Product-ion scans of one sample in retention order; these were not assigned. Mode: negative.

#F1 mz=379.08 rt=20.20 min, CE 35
strong (>30%): 161.03 341.03 178.93
medium (5-30%): 281.00 343.20 220.97 360.98 162.08 342.15 262.59

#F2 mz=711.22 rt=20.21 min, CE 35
strong (>30%): 665.07 368.94
medium (5-30%): 592.87 587.27 341.10 693.15 503.04 673.15 690.25 530.37

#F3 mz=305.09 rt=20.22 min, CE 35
strong (>30%): 287.19 263.07 125.03 100.92 98.88
medium (5-30%): 179.05 166.92 154.98 142.97 184.98

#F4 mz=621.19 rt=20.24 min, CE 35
strong (>30%): 503.08 279.02 341.10 442.99 383.09
medium (5-30%): 424.98 280.82 505.24 221.00 556.40

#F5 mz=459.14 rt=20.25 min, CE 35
strong (>30%): 340.87 321.08 160.99 281.49 201.93 300.18 295.25 279.11 297.04
medium (5-30%): 440.74

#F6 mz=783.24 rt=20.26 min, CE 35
strong (>30%): 665.12 502.80
medium (5-30%): 340.98 442.93 587.22 545.25 604.91 425.00 586.62
weak (<5%): 620.26

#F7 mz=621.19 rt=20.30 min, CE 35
strong (>30%): 503.19 341.11 424.95 279.07 505.32
medium (5-30%): 442.88 556.54 340.41 383.19 585.28

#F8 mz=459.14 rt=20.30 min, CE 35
strong (>30%): 413.19 398.22 358.20 428.39 338.35 359.02 413.96 441.58 340.98 202.26

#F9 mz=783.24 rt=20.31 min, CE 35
strong (>30%): 665.25 502.87
medium (5-30%): 545.27 605.17 442.90 587.13 340.87 664.62 604.53 425.09

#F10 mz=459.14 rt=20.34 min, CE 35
strong (>30%): 368.23 423.05 271.15 429.10 165.06 373.49 414.51 413.13 380.71
medium (5-30%): 268.36

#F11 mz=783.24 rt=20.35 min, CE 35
strong (>30%): 665.17
medium (5-30%): 442.95 604.92 502.91 545.21 340.96 587.02 425.32 424.62 722.72

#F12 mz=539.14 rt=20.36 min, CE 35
strong (>30%): 503.20 504.25
medium (5-30%): 340.95 425.02 505.30 383.23 443.12 160.95 179.07 221.15

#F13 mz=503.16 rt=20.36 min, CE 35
strong (>30%): 323.27 341.09 178.99 221.03 456.84 385.11 467.08
medium (5-30%): 210.87 343.23 485.27

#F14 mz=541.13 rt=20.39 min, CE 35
strong (>30%): 503.16
medium (5-30%): 505.23 341.05 504.28 425.09 161.04 383.27 179.02 442.97 424.48

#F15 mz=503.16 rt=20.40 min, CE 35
strong (>30%): 341.23 178.95 323.20 442.92 467.10 457.19 160.97 385.30
medium (5-30%): 220.97 484.98

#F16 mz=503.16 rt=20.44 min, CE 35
strong (>30%): 341.13 323.09 179.09 443.07 467.23 457.15
medium (5-30%): 385.15 396.77 383.32 161.19

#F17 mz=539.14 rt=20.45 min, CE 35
strong (>30%): 503.11 504.12 341.07 505.21
medium (5-30%): 425.03 383.16 161.01 280.96 178.98 480.62

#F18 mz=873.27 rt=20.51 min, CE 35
strong (>30%): 855.11 755.16 845.83 711.10

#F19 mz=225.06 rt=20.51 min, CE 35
strong (>30%): 179.03
weak (<5%): 157.04 207.05

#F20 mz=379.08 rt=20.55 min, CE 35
strong (>30%): 160.99 179.07 341.05
medium (5-30%): 281.08 262.80 161.93 343.16 221.10 142.99 342.34

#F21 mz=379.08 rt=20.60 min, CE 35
strong (>30%): 160.97 341.04 178.97 280.95
medium (5-30%): 281.89 343.12 161.99 342.15 221.08 163.12

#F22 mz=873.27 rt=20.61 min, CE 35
strong (>30%): 854.20 783.03 624.88 837.12 735.44
medium (5-30%): 521.31

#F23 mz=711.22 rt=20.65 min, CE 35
strong (>30%): 665.18
medium (5-30%): 595.25
weak (<5%): 503.24 651.16

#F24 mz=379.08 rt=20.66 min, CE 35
strong (>30%): 160.93 341.04 178.95
medium (5-30%): 280.86 342.19 221.01 343.16 263.05 161.98 281.79

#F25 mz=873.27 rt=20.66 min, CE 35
strong (>30%): 757.22 826.96 509.45 398.85
medium (5-30%): 784.75 809.52 836.39

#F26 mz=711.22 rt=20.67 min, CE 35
strong (>30%): 666.13
medium (5-30%): 520.23 504.27 655.89 665.35 669.34 592.98 694.55 365.85 497.57

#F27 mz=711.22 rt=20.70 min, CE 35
strong (>30%): 665.12
medium (5-30%): 545.42
weak (<5%): 624.49 502.90 442.74 625.46 548.35

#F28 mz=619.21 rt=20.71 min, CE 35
strong (>30%): 503.20 573.28
medium (5-30%): 425.13 340.95 443.14 383.26 281.12 487.28 529.46 442.37

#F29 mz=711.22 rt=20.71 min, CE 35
strong (>30%): 666.21
medium (5-30%): 665.17 647.40 596.49 503.27 639.39 540.33 621.15 545.83 588.08

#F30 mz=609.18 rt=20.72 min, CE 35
strong (>30%): 573.14
medium (5-30%): 531.24 513.18

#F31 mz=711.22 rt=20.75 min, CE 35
strong (>30%): 665.08
medium (5-30%): 595.34 600.76 617.08 675.27
weak (<5%): 443.21 691.52 414.18 280.96 626.17

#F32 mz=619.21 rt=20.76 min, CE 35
strong (>30%): 503.15 572.99
medium (5-30%): 424.98 588.32 528.89 341.37 498.11 262.21 573.60 442.94

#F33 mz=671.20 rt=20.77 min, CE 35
strong (>30%): 329.26 625.35 635.26
medium (5-30%): 611.20 473.22 553.56 531.55
weak (<5%): 552.93 595.53 551.03

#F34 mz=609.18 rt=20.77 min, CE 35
strong (>30%): 573.28
medium (5-30%): 531.26
weak (<5%): 513.31 562.95

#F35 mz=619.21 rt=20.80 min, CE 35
strong (>30%): 503.06 572.88 341.10 573.56 424.99
medium (5-30%): 442.90 529.40 601.26 383.36
weak (<5%): 574.41

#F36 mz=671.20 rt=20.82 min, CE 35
strong (>30%): 624.71 329.26 625.33 479.54 635.21 539.20
medium (5-30%): 527.98 443.91 478.47 537.15

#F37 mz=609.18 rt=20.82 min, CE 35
strong (>30%): 573.26
medium (5-30%): 531.32
weak (<5%): 513.28 563.14

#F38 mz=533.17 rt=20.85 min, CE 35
strong (>30%): 191.02 340.95 161.03 178.91
medium (5-30%): 280.88 221.10 502.38 497.23 263.16 486.99

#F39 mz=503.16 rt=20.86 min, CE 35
strong (>30%): 161.04 179.06 341.13 323.12
medium (5-30%): 221.12 467.12 457.19 412.78 473.19 385.28

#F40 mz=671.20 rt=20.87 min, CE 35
strong (>30%): 329.23 625.36
medium (5-30%): 497.82 652.80 365.09 629.13 541.05 410.42 509.34 635.07

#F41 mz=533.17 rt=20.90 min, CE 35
strong (>30%): 191.02 341.05 161.00 178.97
medium (5-30%): 281.00 221.09 496.96 322.93 263.05
weak (<5%): 440.93

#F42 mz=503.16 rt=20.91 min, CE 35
strong (>30%): 323.13 341.02 178.83 161.03
medium (5-30%): 484.69 457.09 386.97 221.18 467.18 337.20

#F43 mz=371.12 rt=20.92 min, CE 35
strong (>30%): 191.03
medium (5-30%): 325.26
weak (<5%): 311.03 270.50

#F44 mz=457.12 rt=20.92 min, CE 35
strong (>30%): 161.00 341.07 411.09 179.03
medium (5-30%): 280.98 186.13 421.27 262.87 221.06 365.19

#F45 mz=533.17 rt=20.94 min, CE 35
strong (>30%): 191.09 340.97 160.93 178.98
medium (5-30%): 280.77 262.83 487.10 417.11
weak (<5%): 220.95 340.15

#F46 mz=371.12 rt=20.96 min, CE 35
strong (>30%): 191.03
weak (<5%): 281.10

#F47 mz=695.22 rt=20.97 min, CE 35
strong (>30%): 503.27
medium (5-30%): 340.98 442.96 383.09
weak (<5%): 280.83 220.94 425.32 424.68 609.06 353.07

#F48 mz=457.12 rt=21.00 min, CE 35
strong (>30%): 160.94 341.06 178.94
medium (5-30%): 280.84 221.01 411.17 186.13 420.92 323.24 367.20

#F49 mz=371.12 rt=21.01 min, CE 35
strong (>30%): 191.01
weak (<5%): 324.97

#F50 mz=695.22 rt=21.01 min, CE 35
strong (>30%): 503.20
medium (5-30%): 340.97 442.89 425.04 383.32 502.56 280.90

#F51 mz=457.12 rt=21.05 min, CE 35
strong (>30%): 160.99 341.04 179.01 280.80
medium (5-30%): 411.18 421.13 340.43 262.91
weak (<5%): 221.09 265.19

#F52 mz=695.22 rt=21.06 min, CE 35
strong (>30%): 503.19
medium (5-30%): 341.17 425.10 383.17 442.81
weak (<5%): 280.86 578.90 304.73 340.55 603.38

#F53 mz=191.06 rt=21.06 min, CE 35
strong (>30%): 98.88

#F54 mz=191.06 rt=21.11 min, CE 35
strong (>30%): 98.86

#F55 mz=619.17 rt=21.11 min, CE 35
strong (>30%): 503.19 341.06
medium (5-30%): 425.07 442.95 427.13 335.16 405.28 383.28
weak (<5%): 353.07 588.56

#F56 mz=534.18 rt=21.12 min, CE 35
strong (>30%): 341.99 190.98 340.95 160.97 191.96
medium (5-30%): 179.04 281.99 517.13 221.08 161.98

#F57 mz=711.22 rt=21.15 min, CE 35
strong (>30%): 665.20
medium (5-30%): 549.30 576.84 527.47
weak (<5%): 590.79 674.98 425.51

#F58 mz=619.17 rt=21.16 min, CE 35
strong (>30%): 503.21
medium (5-30%): 340.97 427.15 425.01 442.99 383.13 335.14
weak (<5%): 405.24 572.37 263.03

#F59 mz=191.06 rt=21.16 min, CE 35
strong (>30%): 98.89

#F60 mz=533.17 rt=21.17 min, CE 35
strong (>30%): 191.07 342.11 340.92 192.12 178.80 160.90
medium (5-30%): 487.82 418.06 498.60 280.80

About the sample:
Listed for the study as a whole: food metagenome, blank sample
MS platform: LTQ-FT (Thermo Fisher Scientific)
Run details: organism: food metagenome; food: Bread
Study: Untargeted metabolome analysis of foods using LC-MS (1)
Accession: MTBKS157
